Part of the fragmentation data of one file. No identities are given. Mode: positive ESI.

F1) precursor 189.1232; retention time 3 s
112.0558	100
129.0493	94
130.0132	12
154.0247	23
171.1015	37
172.0901	100

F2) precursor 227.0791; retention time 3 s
166.0435	14
182.0062	54
183.0787	6
208.0826	9
209.2035	100
210.1370	22

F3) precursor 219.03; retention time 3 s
118.1121	10
129.1650	6
148.0335	5
175.1458	100

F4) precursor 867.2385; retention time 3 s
543.3083	19
687.2357	15
705.3364	38
706.3834	10
807.2722	100
808.3424	20
847.5182	11
848.4161	9
849.2400	13
850.0845	9

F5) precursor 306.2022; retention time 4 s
118.0958	100
189.2340	5
245.0196	5
246.1636	7
259.0575	6
287.0898	15
288.1471	14

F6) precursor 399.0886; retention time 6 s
211.2126	43
250.1037	100
251.0843	16
265.0988	26
298.1218	39
338.2106	5
339.3112	17
380.1235	18
381.3963	30
382.1333	45

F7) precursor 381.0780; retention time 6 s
233.1810	100
245.9732	11
249.0835	14
262.1104	26
263.0917	13
265.2231	11
296.2048	15
362.2024	48
363.3435	30
364.1838	13

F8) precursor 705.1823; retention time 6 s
362.0167	50
444.3963	100
543.1594	31
558.0759	28
629.3719	32
630.5474	22
645.4752	19
686.4299	23
687.2950	20
688.3038	20

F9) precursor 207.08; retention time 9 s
122.9646	100
137.1508	11
160.0464	6
161.9606	5
163.1660	5
188.1680	20
189.1361	24
190.2350	8

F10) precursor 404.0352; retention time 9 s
156.1413	15
223.2586	10
224.0392	100
274.2664	8
286.2853	10
288.2804	9
360.1549	14
385.2185	37
386.1920	36
387.1398	10

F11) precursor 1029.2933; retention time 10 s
705.2850	17
849.3040	13
867.2661	40
868.2012	4
909.3705	7
969.2549	100
970.3850	13
1011.5612	7

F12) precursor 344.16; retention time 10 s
156.1242	17
196.9839	59
228.2216	14
246.0361	14
283.1786	20
284.1882	34
300.1406	12
325.2102	66
326.1854	100
327.1992	43

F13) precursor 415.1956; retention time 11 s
227.0845	11
234.1364	11
246.1265	27
267.1231	39
286.0953	16
329.9275	16
396.2943	30
397.2451	42
398.0740	100
399.1752	14

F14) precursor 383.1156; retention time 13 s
203.0398	100
267.1811	4
323.1270	4
364.1325	11
365.1584	17
366.0254	40

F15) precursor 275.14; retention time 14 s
118.1404	26
156.0364	74
157.0770	76
158.1204	100
190.8783	13
215.2342	25
256.1693	20
257.1393	24
258.1638	21
265.1953	7

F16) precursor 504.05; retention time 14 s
374.1881	8
375.1839	9
388.2026	10
406.1960	8
459.2418	10
460.3040	8
468.3033	9
485.2147	69
486.2689	100
487.2941	9

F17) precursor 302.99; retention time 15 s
122.9459	16
129.1423	14
171.1313	15
213.2276	9
245.1346	16
256.8704	100
284.1500	22
285.1981	52
286.1660	10
287.2617	13

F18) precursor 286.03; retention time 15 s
140.0340	73
171.1725	15
186.1714	18
195.1140	15
208.2464	19
227.2503	19
257.2451	22
267.1505	57
268.1644	100
269.2134	31

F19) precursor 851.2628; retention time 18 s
347.2722	16
509.3073	50
527.2871	53
629.3601	10
671.3063	57
689.2426	100
690.3842	11
791.4017	95
792.4828	10
833.3170	14

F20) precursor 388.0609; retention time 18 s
207.9774	100
227.0798	21
270.2764	24
271.3054	31
288.2052	19
328.1693	30
344.1646	14
369.1738	41
370.2144	87
371.1840	42

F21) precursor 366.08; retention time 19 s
185.1527	8
203.1672	40
246.1338	5
275.1751	8
305.1316	25
306.3000	6
347.2062	100
348.3044	14

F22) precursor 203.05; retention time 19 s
116.1350	45
118.0790	98
126.0175	14
129.8598	17
132.1417	11
136.0982	24
143.1361	55
184.0924	39
185.2107	100
192.1178	17

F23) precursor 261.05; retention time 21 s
129.1145	64
130.1681	11
147.1779	12
148.1341	14
183.1314	12
197.2475	11
201.1860	12
242.2347	56
243.2404	100
244.2102	71

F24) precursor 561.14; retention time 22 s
385.8785	19
398.3748	17
431.2763	21
446.4038	20
447.3104	19
500.8911	15
516.2085	19
542.1707	100
543.0906	81
544.0175	76

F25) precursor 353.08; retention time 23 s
223.1639	20
263.3047	23
292.0788	44
298.3384	16
316.2554	62
317.1245	18
334.1223	100
335.1258	69
336.1253	27
343.3714	16

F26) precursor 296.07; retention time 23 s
104.1293	100
162.2093	11
164.0768	15
237.0290	84
249.2032	6
259.1968	5
277.1755	18
278.1677	11

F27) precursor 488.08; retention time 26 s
262.0291	30
265.2080	18
359.2908	23
368.0308	16
372.1315	26
427.1816	17
443.2333	23
469.2466	100
470.2247	71
478.1732	18

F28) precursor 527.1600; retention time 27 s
305.1630	6
347.1952	77
348.2559	12
365.1196	100
366.1946	13
467.1870	44
468.2070	9
508.1826	10
509.2744	54
510.2900	16

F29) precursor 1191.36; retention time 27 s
705.3501	7
849.3551	6
867.2717	27
1011.3577	11
1029.3556	45
1030.3817	7
1071.3190	7
1131.3427	100
1132.4971	13
1173.0784	6

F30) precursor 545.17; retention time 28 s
364.0879	28
383.2769	23
398.1078	23
425.2800	21
427.3966	24
471.0917	21
500.1924	30
526.2139	100
527.2978	84
528.2017	37

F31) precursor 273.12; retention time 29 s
156.1642	61
175.1494	20
201.1732	57
212.2715	29
213.2713	52
228.1322	22
254.2242	63
255.1589	100
256.2030	15
264.1992	15

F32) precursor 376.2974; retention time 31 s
230.1412	65
243.1260	24
246.1087	21
248.1649	25
261.2370	26
285.2031	21
357.1965	78
358.2367	100
359.2953	84
360.1956	23

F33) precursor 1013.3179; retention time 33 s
509.2392	37
527.3560	26
671.3243	46
689.2679	70
833.2905	54
834.3407	25
851.3186	98
852.3015	32
953.3153	100
954.4341	53

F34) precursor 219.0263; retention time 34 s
104.1000	100
175.2233	10
202.0979	12
203.1521	8

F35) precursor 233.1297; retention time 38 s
118.1054	8
128.1601	5
170.1135	14
173.1265	18
187.1570	15
197.2161	6
214.1056	20
215.1247	100
216.1305	38
217.2526	6

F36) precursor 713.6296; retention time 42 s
527.2403	28
594.9468	34
597.0845	17
653.0111	17
668.2054	19
670.1808	22
694.2229	52
694.9874	100
696.0900	45
696.9497	26

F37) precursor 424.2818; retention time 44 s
140.1186	41
237.0703	100
249.0991	12
265.1382	31
266.2046	33
282.2383	15
310.1901	13
378.1786	12
405.2599	32
406.2077	25

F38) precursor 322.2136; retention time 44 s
175.0123	23
192.1547	43
237.1279	57
238.1921	28
250.2143	29
261.0705	50
262.2600	28
303.2380	100
304.2142	98
305.3200	46

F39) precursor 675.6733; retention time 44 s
469.1086	17
557.1031	17
575.0566	48
591.0898	18
614.4982	21
630.2015	22
656.2311	60
657.1348	100
658.0823	33
659.1866	29

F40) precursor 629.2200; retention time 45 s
422.0658	26
509.2290	19
527.9741	22
555.4865	22
569.2087	25
584.1988	33
598.9176	17
610.0848	100
611.1224	67
612.2352	43

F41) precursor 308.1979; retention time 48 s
118.1529	7
140.1845	8
192.1814	6
202.9281	6
207.9818	100
223.9991	18
249.1736	7
289.3540	28
290.1808	51
291.1024	14

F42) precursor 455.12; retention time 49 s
140.1703	46
156.1581	34
293.0094	28
307.0880	53
308.0593	100
318.9180	46
370.0901	52
436.1628	56
437.1478	78
453.5481	36

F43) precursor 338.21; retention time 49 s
175.0807	21
208.1357	42
223.1847	10
264.1846	9
279.3237	11
292.0760	13
293.2224	10
319.1689	100
320.1948	50
321.3128	60

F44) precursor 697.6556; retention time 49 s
511.1319	45
512.0970	33
513.1094	39
525.1649	32
613.9543	33
623.1847	32
637.0264	36
678.1495	69
679.1926	100
680.0525	64

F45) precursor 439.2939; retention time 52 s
140.1822	56
277.1912	100
291.0381	50
292.1441	31
319.0715	22
324.2200	23
354.0927	27
420.1651	83
421.1441	95
422.2381	35

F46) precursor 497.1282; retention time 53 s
308.1790	35
368.2483	24
378.2015	28
379.2296	100
381.1946	42
382.2944	24
463.0641	45
478.1819	93
479.2638	72
480.1978	52

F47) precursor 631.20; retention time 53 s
343.0683	20
383.9722	36
488.2081	28
531.0966	18
586.2353	25
587.1994	24
595.1693	18
612.1334	76
613.2170	100
614.2833	47

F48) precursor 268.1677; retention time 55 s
136.1074	14
151.1978	13
156.1078	22
223.2236	16
225.0835	14
226.1283	13
233.2363	16
249.1204	44
250.1497	100
251.1894	44

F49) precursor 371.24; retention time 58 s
118.0915	19
137.0298	9
166.9799	31
192.9914	20
224.1545	12
254.2256	100
255.1474	11
352.1127	27
353.0790	24
354.2636	16

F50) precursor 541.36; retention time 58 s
333.1367	26
384.1122	25
394.1778	43
426.2952	21
440.0479	18
456.0205	19
496.2397	20
522.1375	100
523.1956	89
524.1855	41

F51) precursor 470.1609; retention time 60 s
262.0249	19
269.1988	40
307.1167	15
340.3860	18
341.1749	15
409.1010	17
425.2741	32
451.2220	100
452.2227	70
453.2192	27

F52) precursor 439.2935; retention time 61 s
277.0719	42
278.2090	80
279.2663	18
308.1829	15
380.3796	14
396.2702	25
422.2264	100
423.2804	56
424.2733	32
431.5282	22

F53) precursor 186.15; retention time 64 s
125.0636	18
139.0835	32
141.0114	21
142.1605	35
145.0581	17
157.0704	33
158.0654	17
167.1480	75
168.0870	100
169.0727	17

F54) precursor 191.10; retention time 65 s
112.1036	11
113.1457	17
122.9330	31
131.1704	6
155.1866	11
172.1496	10
173.1561	100
174.1560	31
175.1947	4

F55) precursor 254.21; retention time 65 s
165.0796	8
194.1593	68
195.1575	100
207.1936	10
208.2630	9
209.2299	10
211.1715	6
235.1730	18
236.1284	19
237.1469	45

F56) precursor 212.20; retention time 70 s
102.1342	5
110.0796	24
150.1178	100
151.1413	46
152.1001	7
167.1274	14
177.0970	7
193.0822	25
194.1026	40
195.1478	22

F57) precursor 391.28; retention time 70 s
173.1395	20
191.1758	26
244.9850	21
246.1220	31
307.0172	19
320.1844	29
348.1630	16
372.2339	21
373.1990	100
374.1992	37

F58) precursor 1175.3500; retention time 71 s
671.3531	23
689.3618	36
833.4396	39
851.3380	69
995.3462	44
1013.3165	100
1014.3359	23
1115.3768	98
1116.5126	24
1157.3346	20

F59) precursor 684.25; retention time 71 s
477.1209	22
522.1320	20
536.0919	33
537.0406	47
565.0772	21
584.0554	21
585.0483	35
665.1635	94
666.0449	100
667.0016	85

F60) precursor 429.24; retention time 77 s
249.0461	35
345.1485	30
348.3774	17
383.1518	19
384.2101	19
385.2356	15
410.2470	53
411.2302	100
412.2942	57
413.3241	15

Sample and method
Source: Bacillus
Acquired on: LTQ FT
Run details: method: nanoDESI LTQ FT; material: bacterial colony
Study: MS/MS networking guided analysis of molecule and gene cluster families - Figure 1
